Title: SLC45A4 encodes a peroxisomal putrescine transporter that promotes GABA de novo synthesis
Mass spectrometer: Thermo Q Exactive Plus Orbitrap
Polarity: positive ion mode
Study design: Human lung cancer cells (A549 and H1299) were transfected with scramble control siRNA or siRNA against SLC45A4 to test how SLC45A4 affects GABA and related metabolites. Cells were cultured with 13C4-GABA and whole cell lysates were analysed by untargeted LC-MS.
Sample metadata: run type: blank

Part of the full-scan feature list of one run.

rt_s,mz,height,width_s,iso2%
124,240.144,3.6e4,13,-
124,186.148,3.5e4,20,-
124,201.975,3.5e4,9,-
124,312.252,3.1e4,10,-
124,460.268,3.1e4,13,-
124,94.045,3.0e4,3,-
124,249.967,2.9e4,23,-
124,152.128,2.8e4,2,-
124,175.133,2.8e4,10,-
124,123.117,2.7e4,6,-
124,178.986,5.2e4,5,-
124,208.934,4.8e4,5,-
124,182.138,4.8e4,11,-
124,324.237,4.6e4,21,-
124,565.352,4.3e4,3,-
124,90.526,3.7e4,8,-
124,266.159,3.5e4,9,-
124,224.164,3.3e4,10,-
124,323.920,3.1e4,8,-
124,142.086,3.1e4,7,-
124,202.143,2.7e4,14,-
124,237.169,4.8e4,14,-
124,209.153,4.7e4,21,-
124,268.175,4.5e4,11,-
124,142.122,4.2e4,24,-
124,469.295,4.1e4,3,-
124,181.133,4.0e4,31,-
124,247.153,3.7e4,19,-
124,587.365,3.2e4,2,-
124,236.200,2.9e4,3,-
124,256.263,2.9e4,7,-
124,75.100,2.6e4,4,-
125,172.133,5.2e4,23,-
125,168.138,4.3e4,16,-
125,543.339,4.3e4,4,-
125,248.185,4.3e4,5,-
125,237.196,4.2e4,14,-
125,125.107,4.0e4,40,-
125,230.139,3.8e4,5,-
125,223.154,3.8e4,8,-
125,214.180,3.7e4,23,-
125,209.052,3.6e4,5,-
125,284.170,3.5e4,7,-
125,312.201,3.5e4,4,-
125,491.308,3.9e4,3,-
125,172.169,3.8e4,30,-
125,268.980,3.7e4,9,-
125,180.102,3.6e4,11,-
125,154.122,3.6e4,8,-
125,252.144,3.5e4,41,-
125,80.050,3.3e4,34,-
125,609.378,3.2e4,3,-
125,198.148,3.1e4,12,-
125,198.112,3.1e4,8,-
125,318.190,3.0e4,13,-
125,95.086,2.8e4,12,-
125,126.091,2.7e4,4,-
125,267.195,4.5e4,30,-
125,209.138,4.4e4,8,-
125,233.069,3.9e4,4,-
125,258.169,3.7e4,34,-
125,360.362,3.6e4,2,-
125,179.118,3.6e4,5,-
125,166.122,3.5e4,9,-
125,214.216,3.3e4,3,-
125,557.347,3.3e4,2,-
125,330.263,3.2e4,3,-
125,185.117,3.2e4,9,-
125,167.118,3.1e4,12,-
125,165.102,3.1e4,8,-
125,84.064,3.0e4,10,-
125,188.128,3.0e4,3,-
126,227.175,5.1e4,5,-
126,246.242,5.1e4,4,-
126,157.170,4.9e4,5,-
126,296.170,4.7e4,22,-
126,254.159,4.4e4,10,-
126,332.316,4.2e4,3,-
126,535.334,4.0e4,4,-
126,242.284,3.7e4,4,-
126,270.315,3.7e4,4,-
126,112.076,3.6e4,14,-
126,225.196,3.6e4,245,-
126,158.117,3.2e4,10,-
126,227.953,3.0e4,5,-
126,82.053,2.9e4,20,-
126,148.097,2.9e4,3,-
126,283.175,4.7e4,4,-
126,98.060,4.1e4,5,-
126,224.212,4.1e4,4,-
126,286.201,4.0e4,8,-
126,513.321,4.0e4,3,-
126,476.306,3.8e4,4,-
126,97.076,3.8e4,85,-
126,305.158,3.0e4,4,-
126,177.112,2.7e4,1,-
126,155.154,5.1e4,19,-
126,734.568,4.8e4,4,-
126,358.200,4.7e4,38,-
126,343.295,4.5e4,4,-
126,432.280,4.4e4,5,-
126,182.190,4.1e4,2,-
126,344.352,3.8e4,3,-
126,328.232,3.6e4,3,-
127,140.107,4.2e4,18,-
127,202.216,3.5e4,2,-
127,305.948,3.1e4,6,-
127,107.070,3.5e4,33,-
128,189.052,3.3e4,6,-
128,105.996,2.7e4,3,-
128,289.248,3.6e4,4,-
128,302.243,2.7e4,3,-
128,141.138,2.7e4,4,-
128,206.139,2.6e4,5,-
129,140.999,2.3e4,4,-
129,347.959,3.1e4,18,-
130,198.951,2.7e4,23,-
130,399.177,2.7e4,3,-
131,241.973,4.4e4,40,-
131,337.983,4.3e4,51,-
131,286.941,2.6e4,3,-
131,237.169,2.5e4,20,-
131,91.055,2.4e4,3,-
131,249.169,2.2e4,3,-
131,320.895,4.5e4,58,-
131,372.319,2.4e4,3,-
131,227.211,2.3e4,3,-
131,401.206,5.2e4,124,-
131,378.959,5.0e4,29,-
131,356.990,4.8e4,152,-
131,278.955,4.5e4,43,-
131,114.128,3.7e4,178,-
131,280.979,3.6e4,182,-
131,362.982,3.1e4,25,-
131,185.117,2.3e4,4,-
132,339.970,4.5e4,65,-
132,165.001,4.3e4,64,-
132,201.996,3.7e4,139,-
132,105.043,3.1e4,36,-
132,141.138,2.8e4,3,-
132,397.966,2.4e4,8,-
132,382.256,2.1e4,6,-
133,186.024,3.2e4,80,-
133,249.001,3.1e4,15,-
133,154.123,2.4e4,4,-
133,250.177,2.2e4,2,-
133,98.060,2.8e4,6,-
133,282.949,2.7e4,4,-
133,135.080,2.5e4,6,-
133,203.223,4.2e4,33,-
133,238.937,3.3e4,28,-
133,184.971,3.0e4,19,-
133,317.959,2.9e4,8,-
133,127.123,2.8e4,43,-
133,286.201,2.6e4,4,-
133,198.055,2.4e4,2,-
133,153.091,2.3e4,3,-
134,208.024,4.1e4,160,-
134,142.006,3.4e4,55,-
134,195.044,3.3e4,126,-
134,502.973,3.2e4,18,-
134,237.978,4.1e4,80,-
134,80.989,2.5e4,11,-
134,115.118,4.7e4,25,-
134,331.002,2.7e4,15,-
134,457.959,2.2e4,4,-
135,82.053,2.6e4,7,-
135,316.125,2.3e4,3,-
135,95.086,2.2e4,3,-
135,141.998,4.8e4,151,-
135,245.042,3.2e4,124,-
135,162.005,2.9e4,21,-
135,222.112,2.8e4,14,-
135,182.138,2.1e4,4,-
136,445.383,2.6e4,30,-
136,134.081,2.3e4,6,-
136,300.024,2.3e4,3,-
136,145.133,3.4e4,117,-
136,237.944,3.1e4,13,-
136,176.023,2.5e4,8,-
136,266.005,2.1e4,5,-
136,180.159,2.1e4,5,-
137,185.045,2.8e4,7,-
137,384.325,2.3e4,3,-
137,90.055,2.1e4,3,-
137,322.005,4.6e4,65,-
138,283.008,2.3e4,5,-
138,142.086,2.1e4,2,-
138,316.125,2.1e4,2,-
138,226.072,2.1e4,3,-
139,186.185,2.7e4,8,-
139,280.175,2.6e4,5,-
139,141.138,2.5e4,12,-
139,197.157,2.3e4,5,-
139,304.284,2.3e4,6,-
139,480.978,3.7e4,123,-
140,423.944,3.8e4,61,-
140,316.001,3.0e4,17,-
140,356.940,2.9e4,12,-
140,202.143,2.2e4,7,-
140,316.226,3.2e4,15,-
140,207.027,2.9e4,17,-
140,312.362,2.6e4,7,-
140,256.263,2.4e4,7,-
140,85.042,2.2e4,4,-
141,301.983,3.2e4,139,-
141,285.188,2.5e4,10,-
141,186.148,2.5e4,26,-
141,408.285,2.2e4,8,-
141,324.237,2.2e4,7,-
141,158.117,2.7e4,15,-
141,156.149,2.3e4,5,-
141,116.986,4.9e4,169,-
141,247.153,2.5e4,8,-
141,317.959,2.5e4,3,-
141,355.905,2.1e4,2,-
142,83.050,2.6e4,19,-
142,129.018,2.3e4,8,-
142,114.066,2.3e4,3,-
142,307.247,2.3e4,3,-
142,227.183,2.3e4,2,-
142,198.055,2.3e4,3,-
142,161.096,2.5e4,2,-
142,324.041,2.5e4,1,-
142,283.008,2.4e4,16,-
142,167.118,2.3e4,4,-
143,176.023,2.7e4,31,-
143,301.141,2.3e4,4,-
143,140.107,2.3e4,11,-
143,422.289,2.3e4,7,-
143,203.032,2.8e4,18,-
143,188.092,2.4e4,14,-
143,316.320,2.4e4,2,-
143,196.952,3.5e4,67,-
143,178.035,3.3e4,223,-
143,98.060,2.6e4,10,-
143,181.169,2.6e4,7,-
143,134.081,2.2e4,5,-
144,150.063,2.3e4,3,-
144,326.377,2.2e4,3,-
144,103.087,2.1e4,3,-
144,214.180,2.5e4,2,-
144,84.081,2.4e4,4,-
144,332.990,2.2e4,5,-
144,304.299,2.1e4,3,-
145,358.011,2.9e4,37,-
145,112.087,2.5e4,11,-
145,186.185,2.4e4,8,-
145,282.191,2.5e4,3,-
146,342.975,3.9e4,132,-
146,240.027,3.0e4,25,-
146,257.099,2.7e4,15,-
146,323.189,2.4e4,10,-
146,130.123,2.6e4,13,-
146,308.206,2.1e4,4,-
146,162.969,2.5e4,3,-
146,109.101,2.4e4,10,-
146,397.966,2.3e4,9,-
147,180.159,2.5e4,10,-
148,260.044,5.2e4,147,-
148,301.140,2.3e4,3,-
148,155.118,2.7e4,7,-
148,437.345,2.4e4,9,-
148,274.974,2.3e4,9,-
148,332.990,2.1e4,3,-
149,180.995,2.8e4,7,-
149,256.263,2.2e4,4,-
149,149.013,2.7e4,7,-
149,202.144,2.6e4,10,-
149,95.061,2.3e4,12,-
149,111.055,2.8e4,10,-
149,202.013,2.7e4,15,-
149,164.115,2.2e4,3,-
150,209.052,2.6e4,8,-
150,307.247,2.3e4,3,-
151,84.064,2.5e4,17,-
151,97.065,2.2e4,3,-
151,141.066,2.2e4,3,-
151,210.149,2.2e4,7,-
152,312.362,2.4e4,14,-
152,408.285,2.4e4,4,-
152,388.253,2.4e4,5,-
152,188.092,2.2e4,3,-
152,128.118,2.7e4,4,-
152,227.211,2.4e4,8,-
152,363.171,2.2e4,3,-
152,183.078,2.1e4,5,-
153,132.065,3.2e4,27,-
153,183.101,2.5e4,10,-
153,151.123,2.1e4,4,-
153,323.189,2.8e4,5,-
153,300.965,2.5e4,8,-
153,324.237,2.2e4,5,-
153,249.206,2.8e4,22,-
153,172.112,2.6e4,10,-
153,185.117,2.2e4,9,-
154,316.320,2.9e4,15,-
154,83.050,2.6e4,23,-
154,181.169,2.2e4,5,-
154,198.148,2.2e4,9,-
154,238.180,2.7e4,19,-
154,316.001,2.7e4,10,-
154,240.027,2.6e4,7,-
154,102.055,2.4e4,5,-
154,153.091,2.2e4,2,-
155,247.153,2.4e4,29,-
155,256.263,2.3e4,5,-
155,216.027,3.4e4,93,-
155,257.099,2.7e4,4,-
155,142.086,2.3e4,7,-
156,130.123,2.8e4,20,-
156,149.013,2.7e4,7,-
156,159.015,5.1e4,181,-
156,308.206,2.2e4,3,-
156,449.337,2.1e4,4,-
157,101.116,2.5e4,12,-
157,246.170,2.3e4,4,-
157,164.115,2.2e4,1,-
157,84.064,2.9e4,24,-
157,172.112,2.6e4,3,-
157,202.143,2.3e4,3,-
157,182.138,2.3e4,8,-
157,156.149,2.2e4,4,-
157,114.066,2.1e4,4,-
158,101.079,2.9e4,54,-
158,280.175,2.8e4,14,-
158,129.018,2.4e4,4,-
158,282.191,2.1e4,2,-
159,203.032,2.6e4,18,-
159,186.185,2.3e4,4,-
159,112.076,2.3e4,7,-
159,158.117,2.7e4,8,-
159,184.971,2.5e4,4,-
159,238.937,2.5e4,6,-
159,109.101,2.4e4,12,-
159,384.325,2.3e4,13,-
159,102.055,2.7e4,35,-
159,111.055,2.5e4,4,-
159,82.053,2.3e4,4,-
159,210.149,2.2e4,4,-
160,252.143,2.7e4,12,-
160,150.063,2.5e4,12,-
160,172.169,2.5e4,20,-
160,153.091,2.3e4,5,-
160,249.169,2.5e4,24,-
160,155.106,2.5e4,6,-
160,80.989,2.3e4,15,-
160,321.958,2.1e4,3,-
161,414.953,3.8e4,163,-
161,237.944,2.9e4,20,-
161,324.201,2.4e4,8,-
161,257.099,2.2e4,5,-
161,198.951,2.2e4,3,-
161,350.326,2.1e4,4,-
161,300.023,2.2e4,8,-
161,180.995,3.3e4,8,-
161,196.118,2.9e4,21,-
161,227.211,2.6e4,7,-
161,129.018,2.4e4,4,-
161,413.265,2.3e4,7,-
162,206.139,3.0e4,80,-
162,316.226,2.9e4,30,-
162,207.027,2.5e4,11,-
162,161.096,2.4e4,12,-
162,420.278,3.3e4,118,-
162,80.050,3.3e4,44,-
162,82.053,2.6e4,5,-
162,114.066,2.3e4,3,-
163,331.001,2.8e4,17,-
163,240.144,2.6e4,31,-
163,222.112,2.1e4,3,-
163,167.154,2.1e4,5,-
163,101.116,2.7e4,7,-
164,90.055,2.2e4,5,-
164,142.086,2.6e4,8,-
164,285.189,2.4e4,7,-
164,286.200,2.2e4,8,-
164,168.138,2.1e4,6,-
164,156.149,2.1e4,3,-
165,140.107,2.7e4,16,-
165,186.185,2.6e4,25,-
165,362.982,2.2e4,6,-
165,162.005,2.4e4,10,-
165,181.169,2.3e4,9,-
165,201.975,2.3e4,8,-
166,300.965,2.5e4,13,-
166,141.066,2.3e4,6,-
166,341.991,4.8e4,168,-
166,112.076,2.4e4,3,-
167,135.080,2.8e4,11,-
167,180.159,2.5e4,3,-
167,140.999,2.1e4,2,-
167,274.974,2.6e4,4,-
167,95.061,2.3e4,14,-
167,155.106,2.6e4,15,-
167,222.112,2.4e4,4,-
168,316.125,2.8e4,33,-
168,282.190,2.3e4,2,-
168,257.099,2.1e4,3,-
168,149.013,2.4e4,5,-
